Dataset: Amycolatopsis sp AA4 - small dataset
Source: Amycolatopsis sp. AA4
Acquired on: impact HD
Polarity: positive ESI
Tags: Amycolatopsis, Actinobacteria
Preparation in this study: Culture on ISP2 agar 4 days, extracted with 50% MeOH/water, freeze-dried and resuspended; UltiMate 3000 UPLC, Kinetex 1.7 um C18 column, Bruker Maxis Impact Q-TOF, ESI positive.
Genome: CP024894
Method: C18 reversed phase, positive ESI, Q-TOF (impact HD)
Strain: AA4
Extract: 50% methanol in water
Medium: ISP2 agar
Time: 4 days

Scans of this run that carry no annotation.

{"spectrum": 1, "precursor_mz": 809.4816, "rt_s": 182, "masses": [809.4804,734.4468,635.3759,617.3660,522.2902,505.2810,504.2788,485.3125,484.3095,477.2862,476.2831,409.2747,311.2046,310.2015,288.1789,213.1416,197.1098,169.1129], "heights": [999,205,249,225,150,191,588,314,984,139,415,431,133,758,140,156,544,578]}

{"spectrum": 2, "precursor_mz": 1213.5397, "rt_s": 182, "masses": [1213.5380,1138.5067,975.4415,972.4095,971.4082,860.4030,745.3102,734.3116,733.3118,725.2746,679.3325,582.3129,469.2290,456.2089,455.2097,340.1780,227.0867,159.0438], "heights": [888,184,214,391,875,269,181,323,620,233,200,291,198,243,999,476,465,274]}

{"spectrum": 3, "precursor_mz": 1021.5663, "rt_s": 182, "masses": [1021.5621,1019.4796,831.5029,795.4668,776.3530,732.4336,600.3468,599.3394,423.2178,409.2762,310.2016,263.1248,229.1374,227.0862,213.1050,197.1089,159.0440,127.0147], "heights": [999,102,169,98,342,116,114,370,270,159,218,126,128,182,170,175,171,95]}

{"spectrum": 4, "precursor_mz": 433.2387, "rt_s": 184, "masses": [309.0741,291.1575,285.0619,263.1271,229.1377,228.0854,188.0499,182.0783,170.0407,166.0648,143.0943,130.0400,129.0781,128.0827,120.0545,86.0665,84.0508,70.0325], "heights": [288,634,399,819,282,500,334,298,401,404,331,360,385,689,999,628,339,341]}

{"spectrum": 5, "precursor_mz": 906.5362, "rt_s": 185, "masses": [906.5351,831.5042,732.4316,680.4360,619.3452,506.3328,485.3120,484.3093,424.2216,423.2177,409.2753,395.2227,393.2424,324.1450,310.2017,227.0865,197.1099,169.1127], "heights": [999,118,113,189,85,83,142,485,111,379,148,111,77,193,254,290,218,171]}

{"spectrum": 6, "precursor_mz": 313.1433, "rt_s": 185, "masses": [311.1863,283.1306,255.1046,254.1030,249.0499,236.0913,225.1216,221.0646,212.0897,210.1060,209.1001,208.0947,198.1096,196.0929,195.0865,184.0913,181.0706,137.0357], "heights": [187,192,196,999,230,766,782,386,383,215,190,572,449,779,203,268,214,202]}

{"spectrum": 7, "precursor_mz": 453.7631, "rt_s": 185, "masses": [452.2347,452.2010,423.2157,341.2456,324.1443,307.1029,298.2006,295.2374,257.1713,227.0879,198.1414,197.1097,185.1440,175.0882,169.1128,156.0551,126.0663,86.0666], "heights": [285,320,795,283,448,612,345,411,318,915,397,608,287,404,634,481,999,440]}

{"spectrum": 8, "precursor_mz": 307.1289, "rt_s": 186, "masses": [307.1294,261.1201,243.1081,194.0374,193.0533,176.0246,167.0427,166.0399,159.0696,149.0301,148.0277], "heights": [77,181,64,373,112,187,88,999,82,45,535]}

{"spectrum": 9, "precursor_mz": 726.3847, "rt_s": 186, "masses": [726.3854,428.2161,427.2126,364.1045,330.1559,300.1591,272.1622,255.1342,216.1250,215.1219,213.0695], "heights": [64,121,499,49,115,130,180,45,134,999,137]}

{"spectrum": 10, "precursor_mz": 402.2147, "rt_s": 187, "masses": [400.1865,271.1168,259.1063,247.1152,243.1554,243.1142,229.1083,215.1201,213.1070,201.1049,197.1450,132.0768,130.0268,129.0810,128.0821,120.0551,86.0667,84.0509], "heights": [76,81,94,248,227,75,74,75,104,340,105,227,88,80,999,120,293,77]}

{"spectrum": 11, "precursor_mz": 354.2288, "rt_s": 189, "masses": [312.0683,292.0956,222.1119,221.1110,211.1633,197.1456,195.0938,183.1659,175.1018,169.1483,144.0575,139.0981,136.0891,128.0450,116.0446,100.0836,98.0681,84.0506], "heights": [244,160,71,206,219,92,84,500,127,164,74,70,82,178,171,112,999,224]}

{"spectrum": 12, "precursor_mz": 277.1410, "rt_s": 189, "masses": [275.1621,275.1214,206.0648,205.0782,201.0603,200.0524,187.0650,186.0717,186.0357,184.0591,178.0666,168.0450,159.0203,146.0383,132.0560,130.0410,119.0461,105.0425], "heights": [54,85,101,64,337,155,52,76,999,57,366,55,51,49,477,78,54,113]}
